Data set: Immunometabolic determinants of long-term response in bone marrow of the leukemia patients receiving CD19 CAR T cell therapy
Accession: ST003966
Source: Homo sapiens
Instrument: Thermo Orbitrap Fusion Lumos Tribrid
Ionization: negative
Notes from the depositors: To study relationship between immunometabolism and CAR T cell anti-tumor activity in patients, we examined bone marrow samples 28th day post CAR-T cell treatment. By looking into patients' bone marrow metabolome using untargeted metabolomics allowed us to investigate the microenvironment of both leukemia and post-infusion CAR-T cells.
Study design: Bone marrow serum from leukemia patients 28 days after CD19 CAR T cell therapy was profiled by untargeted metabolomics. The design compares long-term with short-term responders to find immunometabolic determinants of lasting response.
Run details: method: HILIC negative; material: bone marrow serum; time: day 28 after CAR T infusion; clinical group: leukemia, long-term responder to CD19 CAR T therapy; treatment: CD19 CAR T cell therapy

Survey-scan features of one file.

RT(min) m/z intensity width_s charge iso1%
2.42 184.0728 1.4e5 13 - -
2.42 71.0502 1.4e5 17 - -
2.42 163.0612 1.2e5 12 - -
2.42 178.8481 1.1e5 6 - -
2.42 175.0513 9.7e4 13 - -
2.42 178.2983 8.2e4 4 - -
2.42 232.9793 8.0e4 3 - -
2.43 265.0634 4.4e5 14 - -
2.43 165.0193 3.2e5 14 - -
2.43 116.0099 2.4e5 106 - -
2.43 221.0668 2.3e5 11 - -
2.43 252.9354 1.9e5 17 - -
2.43 349.2020 9.8e4 21 - -
2.43 389.2911 7.9e4 97 - -
2.44 231.1601 4.4e5 8 - -
2.44 225.1132 1.6e5 12 - -
2.44 233.0570 1.2e5 18 - -
2.44 93.0346 8.5e4 5 - -
2.45 112.0153 4.0e5 9 - -
2.45 284.2231 2.3e5 19 - -
2.45 127.0400 1.4e5 21 - -
2.46 227.0674 1.8e5 17 - -
2.46 114.9860 9.4e4 19 - -
2.47 80.9204 4.2e5 12 - -
2.47 78.9224 3.7e5 16 - -
2.47 78.9248 1.6e5 14 - -
2.47 280.1169 1.3e5 9 - -
2.47 373.6071 8.3e4 13 - -
2.47 196.1060 7.9e4 13 - -
2.48 261.0744 1.8e5 9 - -
2.48 244.9854 9.8e4 10 - -
2.49 158.9501 8.2e5 8 - -
2.49 240.8745 2.0e5 9 - -
2.49 254.9333 1.8e5 18 - -
2.49 375.6050 1.2e5 13 2 61
2.49 377.6028 1.1e5 10 - -
2.49 243.9650 9.7e4 13 - -
2.49 283.9994 9.1e4 10 - -
2.49 151.0612 8.4e4 10 - -
2.49 372.1181 8.3e4 17 - -
2.50 179.8443 1.0e6 16 1 15
2.50 195.1026 5.6e5 31 - -
2.50 176.8497 4.6e5 16 - -
2.50 115.9445 3.8e5 10 - -
2.50 182.8404 2.7e5 16 - -
2.50 238.8766 1.8e5 9 - -
2.50 242.9696 1.2e5 7 - -
2.50 303.6813 8.9e4 16 - -
2.51 373.1021 3.6e5 21 - -
2.51 610.3734 1.5e5 11 - -
2.51 276.9941 1.3e5 16 - -
2.51 159.9504 9.0e4 10 - -
2.52 307.8995 3.8e5 16 - -
2.52 375.1001 3.2e5 21 1 22
2.52 293.0879 2.3e5 13 - -
2.52 274.0247 1.3e5 9 - -
2.52 278.9921 1.1e5 13 - -
2.52 225.9720 9.4e4 15 - -
2.52 449.1314 5.2e5 8 1 22
2.52 309.8974 3.7e5 17 - -
2.52 218.9461 1.1e5 6 - -
2.52 216.9481 1.1e5 7 - -
2.54 167.8515 3.4e5 32 - -
2.54 308.9916 1.6e5 12 - -
2.54 171.8477 1.6e5 28 - -
2.54 209.0680 1.4e5 13 - -
2.54 240.9714 1.1e5 13 - -
2.54 241.9671 1.0e5 16 - -
2.54 259.9680 9.7e4 15 - -
2.54 218.8960 8.1e4 8 - -
2.55 256.9667 1.3e6 17 - -
2.55 224.7628 3.4e5 29 - -
2.55 505.1084 7.8e4 13 - -
2.57 258.9645 1.3e6 19 - -
2.57 182.8249 8.4e5 9 - -
2.57 160.8430 5.7e5 9 - -
2.57 180.8272 4.1e5 9 - -
2.57 158.8451 2.8e5 9 - -
2.57 179.8676 1.5e5 8 - -
2.57 175.8716 1.2e5 8 - -
2.57 216.8538 1.0e5 14 - -
2.57 198.7989 8.3e4 9 - -
2.58 574.2522 4.9e5 11 1 32
2.58 169.8496 4.5e5 32 - -
2.58 184.8229 4.2e5 9 - -
2.58 177.8696 2.2e5 8 - -
2.58 243.7655 2.1e5 15 - -
2.58 220.7669 2.1e5 29 - -
2.58 241.7677 1.2e5 16 - -
2.58 162.9199 1.0e5 12 - -
2.58 226.7610 9.3e4 25 - -
2.58 598.2525 7.9e4 10 - -
2.59 222.7649 4.6e5 30 - -
2.59 162.8410 2.8e5 9 - -
2.59 245.7634 1.2e5 14 - -
2.59 257.9699 9.5e4 16 - -
2.60 306.9937 1.6e5 12 - -
2.61 160.9220 8.4e4 15 - -
2.62 181.0506 8.1e4 14 - -
2.63 272.9439 4.6e5 16 - -
2.63 270.9459 4.4e5 17 - -
2.64 408.2841 8.5e4 16 - -
2.65 271.9776 4.0e5 17 - -
2.65 226.0676 7.9e4 23 - -
2.67 80.9189 9.9e5 5 - -
2.67 273.9756 3.8e5 16 - -
2.68 225.0697 9.0e5 32 - -
2.68 263.1267 8.8e4 14 - -
2.71 225.5713 2.4e5 16 - -
2.72 211.0473 1.2e5 16 - -
2.72 137.0356 8.4e4 26 - -
2.73 271.1552 2.2e5 27 - -
2.73 164.0434 2.2e5 20 - -
2.74 163.0401 2.6e5 15 - -
2.74 299.1865 2.1e5 13 - -
2.74 178.2974 1.7e5 6 - -
2.75 151.9482 4.2e5 56 - -
2.75 263.9498 1.1e5 13 - -
2.76 215.0141 3.1e5 19 - -
2.76 178.8152 9.2e4 10 - -
2.77 213.0171 8.3e5 18 - -
2.77 165.0781 2.2e5 12 - -
2.77 118.9921 1.4e5 37 - -
2.77 228.0281 1.4e5 23 - -
2.77 96.9423 1.1e5 43 - -
2.78 237.0617 3.0e5 31 - -
2.78 80.9651 2.9e5 98 - -
2.78 243.1238 1.0e5 19 - -
2.79 137.0949 2.0e5 16 - -
2.79 255.0473 1.0e5 21 - -
2.79 149.0455 9.2e5 33 - -
2.79 135.0663 2.4e5 13 - -
2.79 140.0101 1.1e5 12 - -
2.79 139.0037 9.5e4 15 - -
2.79 346.0000 9.4e4 15 - -
2.79 290.9688 8.1e4 13 - -
2.80 177.0405 1.2e6 28 1 7
2.80 197.0680 6.6e5 41 - -
2.80 117.0193 4.4e5 33 - -
2.80 194.9969 2.4e5 17 - -
2.80 180.0302 1.7e5 31 - -
2.80 195.0874 1.5e5 13 - -
2.80 267.0722 1.1e5 26 - -
2.80 285.9788 1.0e5 19 - -
2.80 284.0832 8.2e4 76 - -
2.81 203.1288 2.7e5 18 - -
2.81 201.1132 1.7e5 30 - -
2.81 122.0328 1.2e5 47 - -
2.81 175.0513 9.9e4 21 - -
2.81 142.0203 7.8e4 42 - -
2.82 471.2426 3.6e5 19 1 29
2.82 309.1193 1.8e5 23 - -
2.83 201.9575 5.7e5 172 - -
2.83 221.0667 1.6e5 13 - -
2.83 88.0121 8.1e4 30 - -
2.84 121.0295 1.2e6 47 - -
2.84 179.0381 2.1e5 4 - -
2.85 87.0451 9.5e5 32 1 5
2.85 187.0976 1.7e5 26 - -
2.87 85.0295 8.6e5 37 - -
2.87 114.0277 1.8e5 32 - -
2.87 166.0985 1.2e5 15 - -
2.87 299.9943 1.1e5 17 - -
2.88 99.0451 2.1e5 21 - -
2.88 207.0510 8.1e4 60 - -
2.89 227.1289 4.1e5 25 - -
2.89 71.0138 3.5e5 83 - -
2.90 87.0104 9.0e4 30 - -
2.92 222.1581 1.5e5 58 - -
2.93 171.0564 4.1e5 53 - -
2.93 239.1289 2.0e5 56 - -
2.95 164.0353 2.4e5 34 - -
2.95 251.1288 1.3e5 29 - -
2.99 166.0145 1.2e5 49 - -
2.99 121.9917 1.1e5 80 - -
2.99 236.1055 1.1e6 166 - -
2.99 179.0381 1.7e5 10 - -
2.99 160.9373 1.5e5 5 - -
3.00 249.1860 9.4e4 32 - -
3.01 294.1792 7.0e5 160 - -
3.01 306.0443 8.6e4 30 - -
3.04 352.2131 2.0e5 82 - -
3.05 237.1088 1.7e5 48 - -
3.05 300.0306 8.6e4 29 - -
3.07 179.0382 1.8e5 23 - -
3.07 147.9465 1.8e5 72 - -
3.08 132.0747 2.2e5 35 - -
3.08 131.0757 7.8e4 30 - -
3.09 119.0502 1.0e5 21 - -
3.11 143.0713 7.9e5 17 1 9
3.12 235.1214 3.0e5 43 - -
3.12 147.0452 1.6e5 20 - -
3.14 160.9373 1.5e5 6 - -
3.14 85.0659 9.9e4 24 - -
3.15 195.1390 7.8e4 98 - -
3.17 415.1151 1.5e5 44 - -
3.20 214.0180 3.1e5 39 - -
3.22 295.1817 8.3e4 48 - -
3.23 233.1547 3.2e5 163 1 20
3.23 223.0284 2.9e5 86 - -
3.23 308.0852 1.6e5 10 - -
3.24 292.1919 1.3e5 46 - -
3.24 229.0273 1.0e5 12 - -
3.25 103.0037 2.8e5 33 - -
3.26 199.0976 1.2e5 41 - -
3.26 103.9567 9.2e4 67 - -
3.28 149.9447 8.8e4 75 - -
3.31 121.0295 7.4e5 117 - -
3.31 145.0506 1.6e5 31 - -
3.31 155.0462 1.2e5 15 - -
3.35 101.0247 1.3e6 3 - -
3.35 279.1055 8.3e5 17 - -
3.35 279.0952 1.8e5 6 - -
3.35 178.2967 1.1e5 5 - -
3.36 138.0560 1.9e5 22 - -
3.36 278.4843 7.8e4 10 - -
3.37 101.0244 1.4e6 45 - -
3.37 790.5612 2.1e5 9 1 48
3.37 132.8678 1.0e5 38 - -
3.37 341.0458 7.9e4 18 - -
3.38 357.1014 1.9e5 17 - -
3.38 362.0464 1.1e5 24 - -
3.38 258.0813 9.0e4 15 - -
3.38 153.0442 8.5e4 20 - -
3.38 268.1118 8.4e4 13 - -
3.39 279.1316 1.4e6 32 1 15
3.39 279.1376 1.4e6 21 - -
3.39 108.0536 5.5e5 39 - -
3.39 102.0097 2.4e5 2 - -
3.39 151.0456 2.2e5 14 - -
3.39 279.1573 2.1e5 19 - -
3.40 401.1084 1.5e5 33 - -
3.41 448.0835 7.4e5 41 1 32
3.41 267.1086 6.3e5 17 - -
3.41 282.1317 2.9e5 42 - -
3.41 472.1547 2.1e5 15 - -
3.41 207.0874 1.2e5 17 - -
3.41 170.9969 1.1e5 14 - -
3.41 125.9000 7.9e4 41 - -
3.42 123.9020 2.0e5 74 - -
3.42 172.0979 1.6e5 16 - -
3.42 293.0529 1.4e5 13 - -
3.42 272.9443 1.1e5 13 - -
3.43 127.0764 9.8e4 55 - -
3.44 107.0546 9.0e4 6 - -
3.44 267.1237 8.7e4 26 - -
3.45 471.1512 8.2e5 15 - -
3.45 257.0779 7.7e5 17 - -
3.45 87.0451 6.6e5 22 - -
3.45 453.1407 3.9e5 16 1 28
3.45 236.0048 3.3e5 18 - -
3.45 281.0888 2.0e5 12 - -
3.45 106.0423 1.6e5 17 - -
3.45 307.0668 9.5e4 19 - -
3.47 161.9356 1.2e5 31 - -
3.47 147.0299 1.1e5 31 - -
3.48 142.9986 1.3e6 19 1 6
3.48 111.0088 6.6e5 24 - -
3.48 359.9792 1.9e5 18 - -
3.48 215.1288 1.5e5 59 - -
3.48 213.1132 1.5e5 35 - -
3.48 208.9856 1.3e5 25 - -
3.49 347.0258 1.5e5 10 - -
3.49 314.1111 1.5e5 18 - -
3.49 427.1878 1.0e5 42 - -
3.49 308.9560 9.7e4 13 - -
3.49 485.2033 8.9e4 21 - -
3.50 173.0091 1.2e6 18 1 8
3.50 225.0698 1.2e5 12 - -
3.50 475.1227 9.4e4 12 - -
3.50 300.0397 9.3e4 23 - -
3.50 249.1495 8.5e4 53 - -
3.50 190.0358 8.3e4 15 - -
3.51 305.0127 7.7e5 22 - -
3.51 277.0204 2.9e5 26 - -
3.51 83.0138 1.8e5 22 - -
3.51 189.0041 1.6e5 20 - -
3.51 151.0470 1.6e5 18 - -
3.51 178.2958 1.4e5 5 - -
3.51 738.5096 1.1e5 13 - -
3.51 270.9462 1.1e5 21 - -
3.51 226.0126 8.9e4 19 - -
3.51 762.5092 8.3e4 14 - -
3.52 99.0088 1.2e6 22 - -
3.53 341.1105 1.2e5 15 - -
3.54 295.0307 1.2e6 21 1 9
3.54 225.0630 2.2e5 19 - -
3.54 145.0142 2.2e5 22 - -
3.54 498.2899 1.9e5 30 1 31
3.54 407.2806 1.5e5 13 - -
3.54 161.0092 1.0e5 22 - -
3.54 229.9970 7.8e4 15 - -
3.55 426.1856 5.6e5 45 - -
3.55 283.9748 9.3e4 10 - -
3.55 224.0619 8.0e4 3 - -
3.55 130.0227 7.8e4 63 - -
3.56 247.0727 1.3e5 21 - -
3.56 306.0161 8.3e4 14 - -
3.58 202.0512 8.0e4 21 - -
3.59 288.9292 1.9e5 21 - -
3.59 123.0451 1.6e5 29 - -
3.59 301.2019 1.3e5 22 - -
3.59 281.9771 9.2e4 9 - -
3.60 246.0750 1.4e6 28 - -
3.60 206.1550 1.1e5 164 - -
3.61 318.0830 9.3e4 46 - -
3.62 121.0658 1.4e5 38 - -
3.63 135.0663 8.6e4 15 - -
3.64 160.9356 9.7e5 32 - -
3.64 134.8946 6.4e5 46 - -
3.64 605.4072 2.1e5 17 1 39
3.64 134.0472 1.5e5 19 - -
3.65 246.5766 3.3e5 28 - -
3.65 238.9129 1.1e5 27 - -
3.66 124.0403 2.8e5 21 - -
3.67 137.0356 8.8e4 24 - -
3.69 273.1710 1.5e5 29 - -
3.69 742.5405 1.3e5 13 - -
3.71 212.0023 1.5e5 44 - -
3.71 151.0458 1.4e5 21 - -
3.72 258.0441 1.6e5 22 - -
3.73 152.0829 5.8e5 26 1 9
3.73 280.1411 1.4e5 9 - -
3.74 174.9340 1.7e5 109 - -
3.74 110.0724 1.6e5 26 - -
3.74 194.9059 1.6e5 39 - -
3.74 245.0127 9.8e4 12 - -
3.75 598.3373 1.6e5 27 - -
3.75 582.2412 9.9e4 30 - -
3.75 300.1316 7.9e4 16 - -
3.76 167.0349 2.0e5 38 - -
3.76 474.9646 1.1e5 158 - -
3.78 136.8917 1.9e5 40 - -
3.79 98.0247 2.1e5 28 - -
3.80 209.0667 1.9e5 18 - -
3.81 581.2378 2.7e5 42 - -
3.81 714.5093 1.9e5 14 1 42
3.81 774.4578 1.7e5 47 - -
3.81 200.1292 1.5e5 16 - -
3.81 290.9687 1.2e5 38 - -
3.82 263.9499 1.4e5 40 - -
3.82 185.0222 9.3e4 15 - -
3.83 285.8879 9.9e4 36 - -
3.84 163.0612 1.9e5 46 - -
3.84 121.0777 8.7e4 54 - -
3.85 189.1132 8.1e4 25 - -
3.86 75.0087 9.4e5 37 - -
3.86 313.1195 1.7e5 46 - -
3.86 216.8537 1.0e5 25 - -
3.86 259.9994 9.6e4 29 - -
3.87 103.0037 1.0e6 40 - -
3.87 240.0363 1.5e5 35 - -
3.88 215.0019 2.8e5 53 - -
3.91 331.9843 1.6e5 28 - -
3.91 165.0768 1.3e5 13 - -
3.91 106.0425 8.1e4 12 - -
3.92 191.0198 8.0e5 53 - -
3.92 119.0599 1.3e5 25 - -
3.92 222.1136 1.1e5 17 - -
3.92 89.0267 9.2e4 7 - -
3.92 603.2199 8.7e4 30 - -
3.92 283.9990 8.2e4 32 - -
3.93 317.0797 4.5e5 47 - -
3.93 199.0588 1.7e5 31 - -
3.93 311.1854 8.9e4 13 - -
3.93 552.3313 7.9e4 53 - -
3.94 117.0593 4.6e5 30 - -
3.94 286.0148 3.5e5 21 - -
3.94 93.0094 1.8e5 2 - -
3.94 117.0530 1.6e5 29 - -
3.94 71.0502 1.6e5 28 - -
3.94 107.0534 1.2e5 13 - -
3.94 173.0819 9.2e4 44 - -
3.95 379.0492 6.5e5 17 - -
3.95 295.1035 3.6e5 30 - -
3.95 364.1016 1.5e5 37 - -
3.95 482.2846 1.4e5 75 - -
3.95 591.3912 1.2e5 23 - -
3.95 117.0619 1.0e5 26 - -
3.95 341.0457 7.9e4 26 - -
3.97 151.0262 1.3e5 10 - -
3.97 303.1114 1.3e5 46 - -
3.99 291.0722 1.4e5 21 - -
4.00 401.0313 1.8e5 30 - -
4.00 368.9841 8.4e4 18 - -
4.01 380.0513 1.6e5 15 - -
4.03 225.1133 3.0e5 59 - -
4.03 612.3889 7.8e4 27 - -
4.04 239.0597 4.3e5 33 - -
4.04 309.0829 3.5e5 22 - -
4.04 340.2033 3.4e5 101 - -
4.05 383.1086 1.0e5 16 - -
4.05 313.1749 8.9e4 90 - -
4.06 409.1507 1.1e5 102 - -
4.06 151.0450 9.5e4 8 - -
4.06 251.0960 8.5e4 37 - -
4.07 523.1939 9.7e5 16 1 24
4.07 481.2811 4.1e5 80 - -
4.07 362.1288 3.3e5 15 - -
4.07 291.9887 1.7e5 78 - -
